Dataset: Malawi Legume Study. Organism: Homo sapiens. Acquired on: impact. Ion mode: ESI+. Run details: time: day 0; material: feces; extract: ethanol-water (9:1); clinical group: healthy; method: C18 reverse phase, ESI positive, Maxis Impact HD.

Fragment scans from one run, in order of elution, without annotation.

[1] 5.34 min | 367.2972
strong (>30%): 365.132
weak (<5%): 85.028 91.054 93.070 113.098 116.071 121.101 135.068 135.085 141.034 148.098 154.131 157.096 158.963 163.015 180.981 181.021 194.025 199.973 210.033 215.179 220.021 231.204 244.100 246.944 251.177 252.193 255.128 264.082 286.224 308.157 321.263 325.035 349.285 364.794 367.298

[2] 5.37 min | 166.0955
strong (>30%): 124.087 166.097
medium (5-30%): 84.932 84.960 85.038 95.058 105.034 120.979 125.074 129.989 142.968 143.994 151.009

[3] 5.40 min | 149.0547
strong (>30%): 149.059
medium (5-30%): 105.032
weak (<5%): 77.037 106.087 131.995

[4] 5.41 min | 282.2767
strong (>30%): 282.280
medium (5-30%): 98.108 123.079 125.085 133.101 141.114 177.016 215.000 235.129 256.249 256.991 264.277 280.090

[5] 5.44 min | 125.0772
strong (>30%): 84.960 125.075
medium (5-30%): 96.079 107.061 108.040 120.983

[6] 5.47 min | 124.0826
strong (>30%): 124.086
medium (5-30%): 123.091 124.037

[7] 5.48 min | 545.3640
strong (>30%): 545.364
medium (5-30%): 104.106 136.009 152.074 160.991 164.037 167.089 187.122 195.128 197.098 210.931 210.960 223.183 258.121 259.045 290.862 292.837 306.898 337.114 338.106 359.261 365.053 401.885 425.226 433.181 438.081 443.246 468.224 470.129 471.221 503.330 503.582 510.048 525.484 543.405 543.795

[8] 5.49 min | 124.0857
strong (>30%): 124.086
medium (5-30%): 123.095 123.963
weak (<5%): 124.036

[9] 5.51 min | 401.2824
strong (>30%): 401.283
medium (5-30%): 105.068 115.969 115.989 134.010 195.024 197.131 241.110 247.923 277.008 328.172 329.173 357.001 377.001 379.767 382.024 384.347 399.073 399.314
weak (<5%): 83.084 85.091 138.061 163.080 175.151 176.007 221.012 243.161 267.124 289.249 301.723 331.948 336.118 336.986 359.246 378.002 398.080

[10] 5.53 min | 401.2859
strong (>30%): 401.284
medium (5-30%): 115.959 131.971 133.975 187.023 215.024 268.160 274.931 289.937 303.039 304.976 346.991 367.006 367.979 372.090 374.058 375.957 383.165 399.064 399.307
weak (<5%): 132.975 149.053 159.000 183.055 192.989 220.136 220.965 232.128 239.230 247.075 281.925 335.045 336.246 344.096 371.072 371.968

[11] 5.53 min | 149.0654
strong (>30%): 105.033
medium (5-30%): 109.037 117.884 122.027 147.038
weak (<5%): 121.030

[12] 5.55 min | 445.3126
strong (>30%): 445.311
medium (5-30%): 127.100 160.991 228.180 242.966 263.089 266.109 297.096 331.949 358.937 400.668 404.012 407.055 422.457
weak (<5%): 105.035 152.888 208.918 218.029 244.106 274.111 275.153 291.051 314.977 365.173 379.004 401.131 402.174 420.174 437.172 443.104 443.323

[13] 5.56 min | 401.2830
strong (>30%): 401.282
medium (5-30%): 270.165 283.259 356.999 360.007 369.012 377.000 382.017 399.076 399.235 399.306
weak (<5%): 105.024 113.058 132.072 133.967 140.065 155.986 163.015 203.120 208.046 215.021 215.064 248.908 254.256 304.934 341.146 345.997 346.989 349.942 357.249 359.222 381.261 383.306 386.321 386.993 396.017

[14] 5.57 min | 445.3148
strong (>30%): 107.082 123.005 132.100 197.037 203.136 219.067 245.096 250.063 255.088 259.030 260.170 298.839 302.030 312.056 345.932 354.016 365.127 381.087 389.179 393.004 397.097 399.241 403.236 407.042 442.344 442.752 443.248
medium (5-30%): 100.107 199.063 245.147 315.185 320.935 371.078 387.235 412.281 443.332

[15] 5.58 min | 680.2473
strong (>30%): 337.101 365.133
medium (5-30%): 338.108 366.130
weak (<5%): 82.943 135.934 169.098 189.018 213.157 222.936 227.131 255.093 263.245 266.947 268.263 306.815 339.097 341.124 365.755 366.388 367.152 368.150 375.152 377.171 379.092 399.064 404.989 446.988 538.923 539.516 559.340 614.618 626.999 641.198 646.343 676.975

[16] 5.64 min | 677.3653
strong (>30%): 337.103 365.133 677.373
medium (5-30%): 338.104 366.137
weak (<5%): 104.035 113.058 117.090 155.108 223.102 242.965 252.082 276.160 329.872 337.064 338.135 360.219 363.434 364.976 365.063 365.179 366.088 366.213 367.127 407.005 421.496 499.077 507.265 533.649 535.010 538.518 539.530 592.179 593.087 647.391 674.842

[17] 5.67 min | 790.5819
strong (>30%): 133.083 149.058 169.014 197.023 206.928 257.010 299.144 327.177 339.212 341.982 356.850 430.171 461.218 468.115 480.130 480.380 526.473 552.990 555.000 588.450 604.030 607.817 622.024 648.721 655.178 662.279 709.094 773.561 786.957 787.918 790.582
medium (5-30%): 215.180 286.884 337.029 612.749 663.442

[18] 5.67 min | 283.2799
strong (>30%): 95.083 97.067 109.097 127.072 145.064 152.061 153.126 156.937 178.035 181.015 208.031 211.031 213.158 219.010 220.087 226.947 239.233 252.269 253.273 265.040 265.269 267.155 273.092

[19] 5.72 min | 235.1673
strong (>30%): 235.169
medium (5-30%): 109.063 117.998 165.091 167.103 169.070 176.954 179.104 180.076 191.131 193.068 210.941 217.101
weak (<5%): 124.083 160.117 180.117 202.919

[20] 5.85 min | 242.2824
strong (>30%): 242.281
medium (5-30%): 85.100 98.099 113.060 139.108 141.012 142.061 150.027 199.853 200.038 200.957 204.060 215.023 218.050 225.101
weak (<5%): 177.092

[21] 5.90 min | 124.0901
strong (>30%): 124.085
medium (5-30%): 123.092 124.039
weak (<5%): 123.056

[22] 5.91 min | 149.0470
strong (>30%): 105.034
medium (5-30%): 95.048 100.007 106.033

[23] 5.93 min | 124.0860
strong (>30%): 124.085
weak (<5%): 83.058 84.043 84.944 96.066 108.961

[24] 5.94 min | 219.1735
strong (>30%): 105.032 219.171
medium (5-30%): 90.971 95.046 102.970 113.057 117.066 134.012 135.114 149.099 161.097 163.076 163.106 176.081 176.981 179.000 195.050 197.012 197.116 199.079 203.145 204.050 212.947 215.026
weak (<5%): 80.950 214.992

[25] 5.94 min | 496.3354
strong (>30%): 184.072
medium (5-30%): 104.108 124.999 162.874 163.015 185.077 186.079 251.027 294.290 316.880 370.161 399.182 453.009 469.054 479.326 479.584 496.340
weak (<5%): 101.072 133.088 253.096 258.114 259.125 284.832 287.047 292.119 300.801 316.140 323.298 337.105 339.293 373.218 375.289 379.990 435.961 473.109 477.290

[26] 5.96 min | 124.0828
strong (>30%): 124.086
weak (<5%): 84.043

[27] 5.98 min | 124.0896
strong (>30%): 124.086
weak (<5%): 80.049 99.950 108.059

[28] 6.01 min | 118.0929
strong (>30%): 118.086
medium (5-30%): 118.118
weak (<5%): 118.057

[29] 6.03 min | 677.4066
strong (>30%): 337.104 365.134
medium (5-30%): 338.107 366.139 677.407
weak (<5%): 124.940 164.076 176.922 187.107 206.925 256.129 273.046 285.937 315.132 320.961 337.030 366.083 367.133 389.044 398.946 455.042 504.284 520.504 530.912 538.524 563.503 580.586 587.940 588.838 602.007 614.306 629.682 635.019 637.003 639.006 674.218

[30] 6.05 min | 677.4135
strong (>30%): 337.104 365.134
medium (5-30%): 366.140 677.409
weak (<5%): 89.053 171.144 178.205 196.042 229.081 237.141 243.098 337.045 338.108 363.657 364.974 366.100 366.261 369.294 387.011 494.272 516.062 516.324 527.218 532.220 534.094 538.504 541.165 542.960 555.928 614.562 615.250 631.043 637.519 645.119 674.500 675.331

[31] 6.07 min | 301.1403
strong (>30%): 301.138
medium (5-30%): 96.103 245.078 276.997
weak (<5%): 76.021 87.977 105.033 171.038 175.111 176.970 181.036 188.094 197.083 204.930 213.004 233.183 242.141 250.053 252.267 256.143 263.079 266.178 267.178 281.051 282.242 283.167 284.295 299.149 299.196 299.219

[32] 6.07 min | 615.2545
strong (>30%): 337.102
medium (5-30%): 131.958 212.912 239.101 245.940 253.200 287.947 301.121 338.112 413.970
weak (<5%): 104.108 163.151 229.915 234.920 242.933 244.926 246.924 248.917 250.072 250.899 266.925 272.936 288.928 290.013 307.931 311.950 316.913 323.153 330.953 340.121 391.062 392.781 465.119 555.979 569.030 589.339

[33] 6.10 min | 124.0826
strong (>30%): 79.053 83.065 95.088 96.044 98.077

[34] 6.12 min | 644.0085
strong (>30%): 644.006
medium (5-30%): 149.053 167.984 179.025 189.088 215.943 222.135 231.033 237.971 240.169 277.100 300.220 319.123 324.924 327.231 329.156 331.162 337.121 353.397 354.059 365.125 367.142 387.270 391.074 397.299 419.262 434.368 457.281 519.106 578.941 581.090 598.671 605.350 608.141 640.972 641.382

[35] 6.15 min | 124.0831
strong (>30%): 124.087
weak (<5%): 78.036 82.065 83.062 99.949 120.036

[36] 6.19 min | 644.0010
strong (>30%): 644.007
medium (5-30%): 125.019 127.137 136.005 136.918 197.010 198.091 198.969 217.145 233.911 260.017 262.010 299.010 309.952 315.120 316.391 337.031 337.090 353.152 355.189 365.140 366.123 374.223 383.214 384.243 459.236 461.098 479.663 481.327 494.021 510.224 518.337 600.210 641.023 641.324 642.197

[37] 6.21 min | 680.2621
strong (>30%): 337.105 365.136
medium (5-30%): 338.108 366.138 367.138 677.403
weak (<5%): 86.095 104.112 140.067 185.048 257.143 278.733 285.016 299.141 328.165 337.031 359.996 364.744 365.035 366.083 366.885 368.141 392.101 393.989 414.178 447.293 463.183 488.225 538.522 539.514 568.849 582.887 585.357 650.340 675.534 678.394

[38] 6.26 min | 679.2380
strong (>30%): 337.103 365.135
medium (5-30%): 338.108 366.139
weak (<5%): 145.061 210.122 226.952 239.132 244.103 244.279 268.163 270.955 279.071 336.941 353.964 364.845 366.039 367.138 369.086 377.029 388.194 408.104 492.978 516.598 538.519 539.504 546.354 572.467 615.977 620.959 622.046 675.465 676.727 676.759 676.879 677.390

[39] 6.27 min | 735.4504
strong (>30%): 735.453
medium (5-30%): 87.045 89.058 167.019 177.138 179.013 180.012 187.058 193.115 197.012 203.125 207.064 239.162 249.042 299.135 326.984 337.109 408.692 423.215 445.131 455.336 492.967 496.880 501.032 518.253 540.258 542.141 593.581 643.375 644.449 689.460 710.982 731.525 731.692
weak (<5%): 361.244 422.234

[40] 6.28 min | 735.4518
strong (>30%): 735.445
medium (5-30%): 87.037 166.089 168.080 181.061 209.048 241.097 313.194 318.911 337.104 341.193 353.210 390.301 419.185 419.233 438.018 459.256 479.900 547.303 547.326 549.849 564.295 591.129 610.106 689.444 690.436 692.008 719.479 732.545
weak (<5%): 133.974 222.143 255.816 340.010 370.089 633.388 733.219
